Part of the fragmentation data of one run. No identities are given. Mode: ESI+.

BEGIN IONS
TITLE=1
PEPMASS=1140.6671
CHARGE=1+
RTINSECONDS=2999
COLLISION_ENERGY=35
1082.615 100
1081.553 90
1122.655 36
1121.639 34
1083.662 5
1010.663 4
END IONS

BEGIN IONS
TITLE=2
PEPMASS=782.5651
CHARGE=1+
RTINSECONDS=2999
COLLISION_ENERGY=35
520.264 100
519.366 81
502.275 73
504.482 69
681.509 49
760.587 49
764.379 43
699.519 40
543.662 39
446.811 37
END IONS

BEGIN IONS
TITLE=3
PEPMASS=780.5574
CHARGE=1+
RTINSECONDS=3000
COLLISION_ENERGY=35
500.530 100
762.618 29
597.622 24
502.274 23
518.346 18
374.393 13
520.301 12
283.007 8
598.543 8
721.455 7
END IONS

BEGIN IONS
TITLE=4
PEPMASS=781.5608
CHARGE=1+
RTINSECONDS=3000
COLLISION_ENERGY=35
500.500 100
520.312 92
502.521 72
501.533 38
518.389 37
762.862 30
503.529 27
597.800 24
721.578 21
519.315 16
END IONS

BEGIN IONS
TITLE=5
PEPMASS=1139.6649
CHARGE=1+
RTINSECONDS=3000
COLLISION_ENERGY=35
1081.587 100
1121.591 38
1082.616 7
1010.567 5
END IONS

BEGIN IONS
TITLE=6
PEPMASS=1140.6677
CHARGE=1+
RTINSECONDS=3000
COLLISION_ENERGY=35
1081.639 100
1082.656 94
1122.703 38
1121.640 35
1083.643 5
END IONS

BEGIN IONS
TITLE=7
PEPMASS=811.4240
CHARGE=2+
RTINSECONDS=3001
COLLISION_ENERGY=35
736.629 100
680.143 50
788.147 21
737.591 17
1164.518 16
722.754 12
1165.585 10
681.027 8
1222.667 6
1221.592 6
END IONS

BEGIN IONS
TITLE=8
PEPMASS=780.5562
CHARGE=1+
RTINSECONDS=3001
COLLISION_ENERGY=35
502.407 100
500.412 66
518.174 51
762.742 25
504.947 22
734.310 14
637.387 13
744.935 13
335.383 11
503.666 11
END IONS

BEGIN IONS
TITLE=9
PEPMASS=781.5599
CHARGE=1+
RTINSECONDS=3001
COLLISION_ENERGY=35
500.338 100
520.144 57
502.301 56
518.493 48
501.238 28
503.455 23
598.507 23
520.794 17
521.486 13
652.164 11
END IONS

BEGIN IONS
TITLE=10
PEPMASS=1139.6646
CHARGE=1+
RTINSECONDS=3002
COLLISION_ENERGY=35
1081.595 100
1121.577 38
1082.664 8
1010.562 5
END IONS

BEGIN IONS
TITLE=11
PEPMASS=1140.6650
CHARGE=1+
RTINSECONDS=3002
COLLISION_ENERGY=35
1082.651 100
1081.642 62
1122.681 33
1121.778 27
1083.665 5
END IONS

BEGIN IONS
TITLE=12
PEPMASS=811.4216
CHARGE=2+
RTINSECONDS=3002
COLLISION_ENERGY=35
737.037 100
736.305 99
680.124 74
1164.572 35
722.621 24
666.019 21
788.603 20
787.928 20
1165.534 16
681.022 14
END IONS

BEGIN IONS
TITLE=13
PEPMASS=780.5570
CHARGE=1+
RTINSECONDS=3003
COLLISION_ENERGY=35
500.349 100
502.587 43
697.358 43
520.599 38
721.671 24
554.989 22
607.042 20
518.732 20
763.256 16
518.082 13
END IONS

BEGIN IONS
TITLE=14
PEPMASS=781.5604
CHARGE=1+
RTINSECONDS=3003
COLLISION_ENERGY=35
502.369 100
520.152 91
501.399 58
687.596 46
763.711 35
500.257 33
518.472 31
721.422 28
520.994 27
722.589 17
END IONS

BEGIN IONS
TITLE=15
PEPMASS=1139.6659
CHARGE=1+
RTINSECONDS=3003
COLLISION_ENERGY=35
1081.595 100
1121.629 38
1082.650 9
END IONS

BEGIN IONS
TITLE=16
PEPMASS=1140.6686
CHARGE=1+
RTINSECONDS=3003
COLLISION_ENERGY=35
1082.623 100
1081.594 84
1122.615 42
1121.619 31
1010.514 4
END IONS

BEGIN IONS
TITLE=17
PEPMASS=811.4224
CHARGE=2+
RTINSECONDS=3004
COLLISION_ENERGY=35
736.592 100
679.853 25
680.529 24
737.576 18
666.025 16
1164.544 16
788.167 15
1165.536 11
723.082 8
793.262 8
END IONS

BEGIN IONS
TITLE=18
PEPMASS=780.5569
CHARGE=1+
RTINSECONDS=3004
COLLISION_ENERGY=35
520.310 100
502.447 97
666.227 43
501.477 39
744.597 37
518.384 35
721.531 31
597.218 31
500.673 24
507.105 23
END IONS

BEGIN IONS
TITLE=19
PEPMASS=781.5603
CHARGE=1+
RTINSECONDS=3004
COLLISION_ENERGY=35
500.395 100
502.463 61
518.482 45
520.586 32
501.362 32
721.730 31
693.229 20
762.801 19
503.411 16
598.117 14
END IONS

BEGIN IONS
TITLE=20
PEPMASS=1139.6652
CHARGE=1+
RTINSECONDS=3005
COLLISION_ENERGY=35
1081.581 100
1121.644 38
1082.594 9
1010.698 4
END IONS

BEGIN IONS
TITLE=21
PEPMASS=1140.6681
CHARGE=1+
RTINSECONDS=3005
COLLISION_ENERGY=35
1082.626 100
1081.632 60
1122.613 40
1121.641 21
1083.532 6
1011.601 4
END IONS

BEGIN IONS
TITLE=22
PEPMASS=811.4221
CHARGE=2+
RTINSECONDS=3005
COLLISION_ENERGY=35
736.595 100
680.068 44
1164.598 17
737.533 14
788.602 11
787.865 11
722.669 11
1165.594 9
793.188 8
666.666 8
END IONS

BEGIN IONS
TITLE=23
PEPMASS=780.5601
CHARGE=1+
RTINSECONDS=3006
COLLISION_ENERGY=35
500.482 100
520.257 91
357.092 62
473.548 59
502.359 54
283.011 46
548.455 44
281.140 40
744.022 40
503.485 36
END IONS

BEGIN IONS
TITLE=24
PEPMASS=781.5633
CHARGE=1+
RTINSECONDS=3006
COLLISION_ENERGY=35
502.445 100
500.355 83
518.330 58
520.407 50
721.363 36
549.159 30
519.552 21
521.507 17
373.750 17
672.389 15
END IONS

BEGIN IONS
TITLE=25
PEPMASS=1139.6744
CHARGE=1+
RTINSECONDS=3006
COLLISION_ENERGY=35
1081.638 100
1121.622 38
1082.682 7
1122.677 4
END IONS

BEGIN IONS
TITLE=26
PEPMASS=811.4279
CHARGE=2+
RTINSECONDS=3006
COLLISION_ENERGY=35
737.104 100
736.356 92
679.883 46
680.546 44
788.096 29
1164.603 28
722.691 22
666.125 20
1165.558 14
1221.633 11
END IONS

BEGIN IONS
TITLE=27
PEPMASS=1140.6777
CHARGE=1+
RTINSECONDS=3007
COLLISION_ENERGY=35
1082.585 100
1081.637 66
1122.609 40
1121.634 24
1083.598 5
1011.710 5
1054.649 4
END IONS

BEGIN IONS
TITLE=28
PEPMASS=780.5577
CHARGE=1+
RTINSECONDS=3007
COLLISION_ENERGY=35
502.516 100
500.321 37
519.931 16
762.799 15
446.767 14
748.398 9
521.860 9
444.455 8
721.172 8
281.141 8
END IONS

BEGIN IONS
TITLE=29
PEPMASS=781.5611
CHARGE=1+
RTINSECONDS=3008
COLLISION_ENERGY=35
502.389 100
500.449 89
721.545 30
518.367 23
520.429 21
503.228 18
443.396 17
351.028 14
521.178 13
541.209 12
END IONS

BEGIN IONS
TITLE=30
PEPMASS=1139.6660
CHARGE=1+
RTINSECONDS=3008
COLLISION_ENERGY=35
1081.609 100
1121.636 36
1082.715 9
1010.534 5
END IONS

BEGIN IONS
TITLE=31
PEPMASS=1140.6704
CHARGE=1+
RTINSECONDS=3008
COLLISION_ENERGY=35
1082.618 100
1081.633 48
1122.649 38
1121.708 19
1083.606 5
END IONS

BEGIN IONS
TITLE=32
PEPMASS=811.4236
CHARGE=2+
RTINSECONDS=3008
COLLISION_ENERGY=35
736.595 100
680.532 29
737.528 26
679.799 25
1164.579 18
666.102 14
788.580 12
723.100 10
787.862 10
1165.569 10
END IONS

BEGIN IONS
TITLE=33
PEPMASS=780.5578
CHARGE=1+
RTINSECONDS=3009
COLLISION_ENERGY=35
520.483 100
500.391 77
518.306 74
524.831 72
502.372 52
597.297 43
734.152 30
327.255 24
443.444 23
371.421 17
END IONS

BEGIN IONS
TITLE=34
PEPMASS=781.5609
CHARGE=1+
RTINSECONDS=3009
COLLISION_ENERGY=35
500.186 100
502.874 82
520.332 73
518.351 44
500.877 39
598.159 30
763.667 29
503.728 18
432.939 18
722.237 14
END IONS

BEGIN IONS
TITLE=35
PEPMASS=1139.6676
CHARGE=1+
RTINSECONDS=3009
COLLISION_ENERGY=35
1081.620 100
1121.647 40
1082.695 9
END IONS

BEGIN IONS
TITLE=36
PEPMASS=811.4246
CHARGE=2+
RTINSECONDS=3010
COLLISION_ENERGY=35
736.585 100
680.118 45
737.525 22
788.145 18
1164.554 15
681.104 9
1165.544 8
666.561 8
722.416 8
789.000 7
END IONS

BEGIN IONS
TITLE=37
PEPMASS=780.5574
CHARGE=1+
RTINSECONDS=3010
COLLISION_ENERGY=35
520.220 100
500.577 49
502.781 29
597.446 27
518.354 21
744.773 19
720.968 14
508.081 13
285.130 13
283.243 13
END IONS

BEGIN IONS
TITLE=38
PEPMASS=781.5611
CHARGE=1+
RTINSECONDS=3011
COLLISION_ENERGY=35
502.493 100
500.326 87
520.330 83
518.457 57
503.417 37
593.455 18
735.097 17
597.576 17
634.396 14
617.156 14
END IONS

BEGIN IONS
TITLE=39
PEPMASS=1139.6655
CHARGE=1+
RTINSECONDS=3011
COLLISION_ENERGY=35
1081.572 100
1121.586 38
1082.709 10
1122.680 4
1010.553 4
END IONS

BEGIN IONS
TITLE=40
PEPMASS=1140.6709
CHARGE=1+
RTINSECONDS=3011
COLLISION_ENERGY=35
1082.606 100
1081.627 60
1122.627 43
1121.617 23
1083.735 5
END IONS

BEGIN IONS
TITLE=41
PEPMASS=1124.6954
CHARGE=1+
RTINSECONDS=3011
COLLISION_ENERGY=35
1066.687 100
1065.789 74
1106.676 29
1105.655 14
995.665 8
1067.709 6
994.648 6
1038.649 4
END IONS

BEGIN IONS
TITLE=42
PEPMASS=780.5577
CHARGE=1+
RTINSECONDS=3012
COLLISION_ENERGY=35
500.310 100
502.387 78
518.469 40
520.349 35
284.134 28
744.100 28
721.292 20
358.096 13
681.399 12
340.889 12
END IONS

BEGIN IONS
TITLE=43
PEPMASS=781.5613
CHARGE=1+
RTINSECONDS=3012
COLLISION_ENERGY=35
501.389 100
502.390 92
500.451 77
721.419 68
518.411 66
533.636 40
520.347 29
763.950 21
618.628 20
762.866 19
END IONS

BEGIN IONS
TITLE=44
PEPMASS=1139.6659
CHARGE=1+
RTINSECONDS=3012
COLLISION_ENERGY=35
1081.621 100
1121.604 38
1082.658 8
END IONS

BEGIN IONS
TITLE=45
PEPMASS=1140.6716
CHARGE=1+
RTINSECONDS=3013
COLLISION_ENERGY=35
1082.603 100
1081.590 61
1122.618 40
1121.587 23
1083.686 6
1011.542 4
END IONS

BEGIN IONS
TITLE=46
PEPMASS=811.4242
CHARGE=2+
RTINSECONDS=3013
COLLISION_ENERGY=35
736.574 100
680.100 50
737.479 19
722.626 16
1164.544 16
788.512 14
681.069 11
1165.538 10
787.883 8
666.533 8
END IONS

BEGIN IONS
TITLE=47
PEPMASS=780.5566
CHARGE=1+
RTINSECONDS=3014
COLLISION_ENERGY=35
500.472 100
520.417 95
761.654 47
503.698 37
518.185 36
528.353 31
721.794 25
266.112 23
478.511 20
697.712 19
END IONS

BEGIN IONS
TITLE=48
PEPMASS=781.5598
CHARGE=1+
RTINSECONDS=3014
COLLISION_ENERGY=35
502.526 100
520.555 67
500.330 66
598.465 47
518.318 37
501.444 35
762.544 29
721.267 25
707.841 22
722.591 20
END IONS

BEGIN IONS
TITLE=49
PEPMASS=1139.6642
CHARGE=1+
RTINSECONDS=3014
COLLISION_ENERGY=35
1081.645 100
1121.638 40
1082.729 7
1010.526 4
END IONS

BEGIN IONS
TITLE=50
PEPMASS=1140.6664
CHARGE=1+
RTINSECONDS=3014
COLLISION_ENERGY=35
1081.584 100
1082.616 87
1121.618 36
1122.659 34
END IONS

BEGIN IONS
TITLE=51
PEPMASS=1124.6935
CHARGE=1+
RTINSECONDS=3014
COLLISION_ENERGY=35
1066.655 100
1065.626 99
1106.698 26
1105.623 23
994.677 7
995.621 7
1067.641 5
1038.631 5
END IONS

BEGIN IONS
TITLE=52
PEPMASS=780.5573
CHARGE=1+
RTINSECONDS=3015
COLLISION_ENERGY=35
502.384 100
500.340 82
427.203 39
328.067 39
446.774 31
721.596 24
745.054 23
611.270 17
379.140 13
501.039 12
END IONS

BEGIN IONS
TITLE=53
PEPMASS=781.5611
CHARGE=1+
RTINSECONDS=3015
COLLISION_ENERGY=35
500.356 100
502.312 87
520.166 52
597.756 34
518.233 31
762.525 27
721.494 17
380.180 15
503.326 13
598.553 13
END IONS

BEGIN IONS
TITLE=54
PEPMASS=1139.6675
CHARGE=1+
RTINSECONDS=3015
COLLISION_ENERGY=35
1081.589 100
1121.586 43
1082.608 11
1122.639 5
END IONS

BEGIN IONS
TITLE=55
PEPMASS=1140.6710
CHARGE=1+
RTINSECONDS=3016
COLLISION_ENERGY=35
1082.614 100
1081.613 97
1122.601 40
1121.630 35
1083.701 4
1011.639 4
1010.611 4
END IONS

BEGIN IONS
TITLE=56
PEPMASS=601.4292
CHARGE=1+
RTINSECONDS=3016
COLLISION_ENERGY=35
583.426 100
509.382 49
221.107 37
491.374 26
582.724 24
565.418 17
393.283 14
301.163 11
287.325 8
508.251 7
END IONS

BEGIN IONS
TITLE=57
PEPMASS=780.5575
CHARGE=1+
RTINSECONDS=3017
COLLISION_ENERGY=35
500.333 100
520.421 70
518.256 55
502.444 34
462.211 18
698.689 17
431.265 17
246.299 14
404.242 13
744.023 12
END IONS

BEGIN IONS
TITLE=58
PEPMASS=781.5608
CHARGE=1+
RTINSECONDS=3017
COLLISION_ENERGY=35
500.452 100
518.414 78
520.445 66
519.237 51
502.559 39
572.681 28
745.202 28
625.409 22
721.350 20
597.651 19
END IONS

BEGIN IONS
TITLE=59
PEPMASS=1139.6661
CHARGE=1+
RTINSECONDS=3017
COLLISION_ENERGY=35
1081.609 100
1121.548 39
1082.640 7
1010.529 4
END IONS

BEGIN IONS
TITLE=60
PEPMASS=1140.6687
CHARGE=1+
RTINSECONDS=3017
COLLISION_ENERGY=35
1082.620 100
1081.640 92
1122.674 38
1121.660 33
1010.494 4
END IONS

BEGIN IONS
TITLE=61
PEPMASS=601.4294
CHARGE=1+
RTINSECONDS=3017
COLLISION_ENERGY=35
583.394 100
509.420 52
221.267 39
491.404 29
582.571 18
393.125 16
565.379 9
508.481 9
301.311 9
209.149 8
END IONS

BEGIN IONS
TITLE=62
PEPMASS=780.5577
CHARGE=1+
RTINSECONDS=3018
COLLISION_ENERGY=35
502.418 100
721.406 72
518.446 65
579.777 58
520.111 50
500.400 45
417.493 45
735.555 44
270.914 38
481.833 36
END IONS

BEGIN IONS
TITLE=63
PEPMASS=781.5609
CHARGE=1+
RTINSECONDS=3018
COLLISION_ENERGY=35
500.382 100
502.386 96
518.518 51
520.197 31
503.465 21
501.581 19
722.427 15
598.850 11
523.419 9
441.321 9
END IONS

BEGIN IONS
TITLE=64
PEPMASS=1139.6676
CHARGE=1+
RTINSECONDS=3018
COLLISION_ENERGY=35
1081.592 100
1121.668 42
1082.613 6
1010.533 5
END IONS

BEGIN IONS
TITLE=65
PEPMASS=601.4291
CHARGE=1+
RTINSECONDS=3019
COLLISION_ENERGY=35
583.403 100
509.410 54
221.132 35
491.399 29
582.677 18
393.372 15
565.464 13
222.209 8
421.295 7
425.412 7
END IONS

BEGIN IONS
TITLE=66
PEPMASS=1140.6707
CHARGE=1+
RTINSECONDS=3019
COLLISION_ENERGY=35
1081.654 100
1082.625 76
1121.598 36
1122.618 30
END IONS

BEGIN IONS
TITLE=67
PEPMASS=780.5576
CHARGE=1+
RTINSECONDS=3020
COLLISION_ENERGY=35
500.306 100
520.484 68
502.326 36
319.033 32
518.289 29
572.492 25
356.307 21
744.422 18
721.367 17
447.891 16
END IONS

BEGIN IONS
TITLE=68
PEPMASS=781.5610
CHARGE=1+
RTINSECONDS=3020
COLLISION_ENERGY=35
518.439 100
519.394 99
520.351 93
722.127 85
502.486 75
573.438 40
514.773 39
503.472 38
501.178 37
664.685 35
END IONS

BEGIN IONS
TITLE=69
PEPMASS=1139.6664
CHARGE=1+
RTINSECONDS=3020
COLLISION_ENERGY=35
1081.611 100
1121.641 37
1082.636 9
1010.598 4
END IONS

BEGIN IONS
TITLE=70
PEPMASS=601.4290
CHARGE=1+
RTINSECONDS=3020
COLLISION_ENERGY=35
583.410 100
509.323 46
491.390 32
221.161 28
582.607 23
565.445 14
393.390 13
209.191 10
287.287 7
301.246 6
END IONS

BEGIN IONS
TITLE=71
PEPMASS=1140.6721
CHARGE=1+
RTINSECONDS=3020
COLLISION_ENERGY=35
1081.640 100
1082.664 81
1121.679 35
1122.662 33
1010.499 4
END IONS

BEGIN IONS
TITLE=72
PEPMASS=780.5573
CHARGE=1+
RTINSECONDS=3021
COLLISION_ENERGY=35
502.344 100
744.412 59
597.611 50
520.315 32
500.279 20
444.760 19
708.232 15
337.283 8
357.254 8
721.374 7
END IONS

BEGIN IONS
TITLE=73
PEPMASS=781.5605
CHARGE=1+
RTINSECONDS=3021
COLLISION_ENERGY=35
502.358 100
520.335 95
518.266 63
500.511 62
597.366 45
722.605 33
521.560 27
393.205 19
693.211 14
718.217 11
END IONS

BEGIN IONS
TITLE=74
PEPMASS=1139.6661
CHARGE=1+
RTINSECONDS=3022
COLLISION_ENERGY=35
1081.573 100
1121.590 38
1082.673 7
END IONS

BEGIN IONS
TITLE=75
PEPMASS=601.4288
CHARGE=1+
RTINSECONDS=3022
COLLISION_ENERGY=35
583.294 100
509.318 44
491.391 25
221.158 23
393.290 13
565.422 12
508.476 9
301.297 8
375.210 8
209.137 6
END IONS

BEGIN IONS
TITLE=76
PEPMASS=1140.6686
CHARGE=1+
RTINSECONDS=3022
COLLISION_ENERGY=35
1081.596 100
1082.598 84
1121.657 34
1122.646 33
END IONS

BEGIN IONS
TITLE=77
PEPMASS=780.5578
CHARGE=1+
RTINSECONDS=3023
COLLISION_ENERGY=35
502.449 100
500.259 49
518.435 33
520.335 27
449.066 23
744.906 23
445.112 22
433.050 22
473.753 21
743.805 21
END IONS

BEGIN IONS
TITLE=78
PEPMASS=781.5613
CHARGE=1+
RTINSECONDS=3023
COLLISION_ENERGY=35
502.296 100
518.416 91
500.353 42
721.507 37
521.273 31
520.500 26
281.320 18
503.410 15
323.840 15
685.562 14
END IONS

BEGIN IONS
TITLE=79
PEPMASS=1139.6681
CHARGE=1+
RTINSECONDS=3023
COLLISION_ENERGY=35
1081.587 100
1121.605 39
1082.678 7
1010.594 4
END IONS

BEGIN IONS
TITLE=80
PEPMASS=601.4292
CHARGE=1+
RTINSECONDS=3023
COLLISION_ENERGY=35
583.420 100
509.408 51
221.081 33
491.375 27
393.327 18
582.677 18
565.378 10
209.191 8
301.291 8
375.352 6
END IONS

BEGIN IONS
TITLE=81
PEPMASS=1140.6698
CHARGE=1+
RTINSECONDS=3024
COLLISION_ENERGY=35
1082.607 100
1081.602 85
1122.676 43
1121.660 30
1083.571 5
1011.639 4
END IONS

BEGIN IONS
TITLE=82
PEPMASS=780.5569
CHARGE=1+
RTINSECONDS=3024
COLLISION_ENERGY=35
500.249 100
502.478 88
518.390 44
342.942 33
520.196 32
705.684 21
721.740 21
281.237 13
504.879 11
597.639 10
END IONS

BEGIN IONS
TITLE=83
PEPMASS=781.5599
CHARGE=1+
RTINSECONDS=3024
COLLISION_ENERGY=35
502.434 100
520.427 90
500.351 68
518.322 29
721.369 29
597.422 22
441.378 20
722.628 17
598.367 13
521.474 10
END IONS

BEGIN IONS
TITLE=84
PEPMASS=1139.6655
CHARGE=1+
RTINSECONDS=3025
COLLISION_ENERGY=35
1081.622 100
1121.639 39
1082.697 7
END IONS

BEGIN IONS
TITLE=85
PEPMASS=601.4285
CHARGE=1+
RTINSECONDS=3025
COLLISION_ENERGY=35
583.369 100
509.238 52
221.087 31
491.346 25
582.576 15
393.418 15
565.402 14
301.168 7
209.200 5
427.488 5
END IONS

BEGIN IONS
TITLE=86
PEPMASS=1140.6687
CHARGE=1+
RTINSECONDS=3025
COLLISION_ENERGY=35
1082.583 100
1081.586 71
1122.624 40
1121.639 27
1083.617 6
1054.634 4
END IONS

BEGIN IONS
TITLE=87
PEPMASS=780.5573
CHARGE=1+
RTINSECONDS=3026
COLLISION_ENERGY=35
500.429 100
571.234 30
520.415 28
502.327 23
697.338 22
762.347 21
586.603 17
733.667 15
355.064 11
632.132 10
END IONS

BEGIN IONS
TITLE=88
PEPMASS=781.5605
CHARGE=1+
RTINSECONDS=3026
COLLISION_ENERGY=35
520.053 100
500.397 81
502.507 79
518.253 54
374.181 35
763.773 34
485.656 33
299.139 29
404.184 22
752.951 21
END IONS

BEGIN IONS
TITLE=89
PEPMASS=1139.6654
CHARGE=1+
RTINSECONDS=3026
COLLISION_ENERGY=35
1081.627 100
1121.616 38
1082.611 8
1010.544 4
END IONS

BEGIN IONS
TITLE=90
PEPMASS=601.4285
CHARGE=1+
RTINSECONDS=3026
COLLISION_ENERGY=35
583.364 100
509.357 62
221.083 45
491.437 34
582.598 24
565.382 18
508.465 16
393.303 15
209.056 9
301.262 7
END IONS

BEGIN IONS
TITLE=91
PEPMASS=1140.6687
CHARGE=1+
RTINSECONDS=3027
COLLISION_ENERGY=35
1081.655 100
1082.639 93
1122.688 40
1121.690 38
1010.591 5
END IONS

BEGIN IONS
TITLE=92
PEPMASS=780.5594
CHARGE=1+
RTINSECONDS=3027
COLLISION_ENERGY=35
518.297 100
520.388 93
502.421 63
744.505 53
500.546 39
284.070 36
357.337 30
365.310 29
505.955 27
446.190 25
END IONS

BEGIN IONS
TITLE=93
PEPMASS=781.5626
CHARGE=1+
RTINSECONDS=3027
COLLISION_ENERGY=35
502.344 100
500.365 70
597.530 46
721.579 44
503.359 39
520.260 27
518.359 22
587.526 20
762.789 14
615.143 14
END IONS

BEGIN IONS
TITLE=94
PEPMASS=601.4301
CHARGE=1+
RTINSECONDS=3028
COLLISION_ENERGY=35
583.288 100
509.431 40
221.202 34
491.454 29
393.291 9
565.514 8
301.166 7
508.532 6
391.379 6
222.236 5
END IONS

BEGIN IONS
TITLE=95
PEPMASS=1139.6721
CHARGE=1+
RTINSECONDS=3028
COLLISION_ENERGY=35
1081.570 100
1121.625 41
1082.644 11
1122.776 5
1010.572 5
END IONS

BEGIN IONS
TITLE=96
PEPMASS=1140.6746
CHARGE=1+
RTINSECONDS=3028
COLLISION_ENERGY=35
1081.585 100
1082.641 87
1122.647 38
1121.612 34
1083.615 6
1010.591 4
1011.576 4
END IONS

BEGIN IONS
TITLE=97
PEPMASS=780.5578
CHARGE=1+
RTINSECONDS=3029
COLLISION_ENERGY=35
520.192 100
500.380 86
706.636 67
744.718 64
261.133 45
502.214 44
734.367 36
497.216 35
281.222 27
506.765 26
END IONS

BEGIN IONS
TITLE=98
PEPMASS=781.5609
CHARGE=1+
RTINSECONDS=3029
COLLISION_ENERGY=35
502.466 100
501.442 92
500.425 49
721.289 48
520.262 44
519.078 36
559.589 34
503.245 32
518.169 26
720.405 23
END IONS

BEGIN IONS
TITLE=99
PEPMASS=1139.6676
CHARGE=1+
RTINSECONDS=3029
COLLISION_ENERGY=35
1081.571 100
1121.600 36
1082.605 8
END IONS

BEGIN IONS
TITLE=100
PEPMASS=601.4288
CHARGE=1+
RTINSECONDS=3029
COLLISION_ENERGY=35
583.396 100
509.462 56
221.160 33
491.446 30
582.595 17
393.298 13
565.346 11
508.437 8
209.148 7
301.184 7
END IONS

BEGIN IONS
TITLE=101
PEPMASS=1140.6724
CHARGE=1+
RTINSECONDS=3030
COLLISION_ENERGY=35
1082.591 100
1081.629 73
1122.590 39
1121.613 26
1011.571 4
1083.682 4
END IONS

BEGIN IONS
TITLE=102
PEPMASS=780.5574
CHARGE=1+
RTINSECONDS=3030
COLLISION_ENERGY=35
502.446 100
744.415 65
500.440 64
506.358 56
518.487 50
520.412 48
597.502 44
319.066 36
447.074 27
730.022 26
END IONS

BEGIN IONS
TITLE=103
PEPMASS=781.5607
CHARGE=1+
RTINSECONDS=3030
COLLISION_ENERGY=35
502.497 100
500.457 85
518.413 64
520.376 47
503.590 30
639.080 21
497.991 20
501.424 19
640.995 18
445.474 17
END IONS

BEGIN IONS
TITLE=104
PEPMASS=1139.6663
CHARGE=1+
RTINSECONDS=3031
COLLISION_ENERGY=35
1081.636 100
1121.640 39
1082.622 8
1010.577 4
END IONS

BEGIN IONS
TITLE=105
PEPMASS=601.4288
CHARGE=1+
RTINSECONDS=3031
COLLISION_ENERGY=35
583.274 100
509.343 52
221.113 34
491.351 25
393.381 13
508.201 11
565.519 10
247.190 6
207.197 6
209.192 6
END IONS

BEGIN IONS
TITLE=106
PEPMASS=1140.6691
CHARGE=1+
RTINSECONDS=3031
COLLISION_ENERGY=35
1082.599 100
1081.604 60
1122.641 41
1121.673 20
1083.614 4
END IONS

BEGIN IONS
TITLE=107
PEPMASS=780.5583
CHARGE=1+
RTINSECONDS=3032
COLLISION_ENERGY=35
520.471 100
281.038 85
500.235 80
518.498 79
502.580 54
697.094 52
447.998 48
744.085 47
501.017 39
569.510 26
END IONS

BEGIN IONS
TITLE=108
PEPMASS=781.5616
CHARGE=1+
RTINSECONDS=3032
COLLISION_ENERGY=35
500.325 100
502.469 76
518.429 61
520.735 35
597.400 32
503.612 30
547.962 26
698.520 25
721.381 22
722.531 15
END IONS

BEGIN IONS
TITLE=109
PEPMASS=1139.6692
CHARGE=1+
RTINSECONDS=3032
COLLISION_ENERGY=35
1081.624 100
1121.579 38
1082.577 8
1010.563 5
END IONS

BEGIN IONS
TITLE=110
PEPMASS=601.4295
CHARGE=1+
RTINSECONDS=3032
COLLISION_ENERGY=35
583.472 100
509.373 67
221.111 46
582.821 39
491.388 37
393.329 16
565.509 16
508.559 14
287.316 10
301.214 10
END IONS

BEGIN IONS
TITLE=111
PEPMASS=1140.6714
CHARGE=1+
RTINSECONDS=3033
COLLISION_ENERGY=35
1082.622 100
1081.616 84
1122.651 39
1121.631 32
1083.734 6
1010.684 4
END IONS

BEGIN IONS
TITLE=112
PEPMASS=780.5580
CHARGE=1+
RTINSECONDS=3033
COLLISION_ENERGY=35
500.354 100
520.374 79
502.449 78
440.903 58
506.046 51
372.953 35
518.292 34
744.665 31
639.708 27
721.486 25
END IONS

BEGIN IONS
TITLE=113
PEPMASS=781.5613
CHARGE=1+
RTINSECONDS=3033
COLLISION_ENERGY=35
500.339 100
520.456 52
502.379 49
518.382 45
597.483 29
503.555 29
721.432 29
554.333 27
501.276 16
521.368 15
END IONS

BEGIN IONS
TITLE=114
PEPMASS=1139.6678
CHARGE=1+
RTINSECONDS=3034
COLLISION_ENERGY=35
1081.652 100
1121.632 39
1082.586 9
1010.640 4
END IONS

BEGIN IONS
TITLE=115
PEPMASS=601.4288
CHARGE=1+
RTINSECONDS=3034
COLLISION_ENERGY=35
583.378 100
509.404 56
221.072 38
491.306 29
582.601 19
393.326 16
565.393 13
508.417 9
301.239 8
287.197 7
END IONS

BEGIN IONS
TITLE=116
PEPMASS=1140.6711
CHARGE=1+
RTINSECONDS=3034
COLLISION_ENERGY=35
1081.628 100
1082.652 89
1121.651 38
1122.642 36
END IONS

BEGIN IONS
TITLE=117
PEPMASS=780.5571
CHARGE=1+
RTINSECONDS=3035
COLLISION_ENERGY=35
500.468 100
502.337 98
520.326 80
597.473 45
763.915 45
518.401 42
722.051 39
586.444 37
721.409 34
585.626 30
END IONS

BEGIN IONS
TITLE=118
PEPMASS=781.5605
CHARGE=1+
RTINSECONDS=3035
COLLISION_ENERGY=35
502.401 100
500.414 67
520.441 41
518.347 32
393.781 31
501.407 30
748.426 27
597.623 20
558.586 18
521.471 15
END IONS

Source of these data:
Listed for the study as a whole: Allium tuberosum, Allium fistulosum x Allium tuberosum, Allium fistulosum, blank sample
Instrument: LTQ-FT (Thermo Fisher Scientific)
Sample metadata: tissue: leaf; cultivar: Kinumidori; organism: Allium tuberosum
Study: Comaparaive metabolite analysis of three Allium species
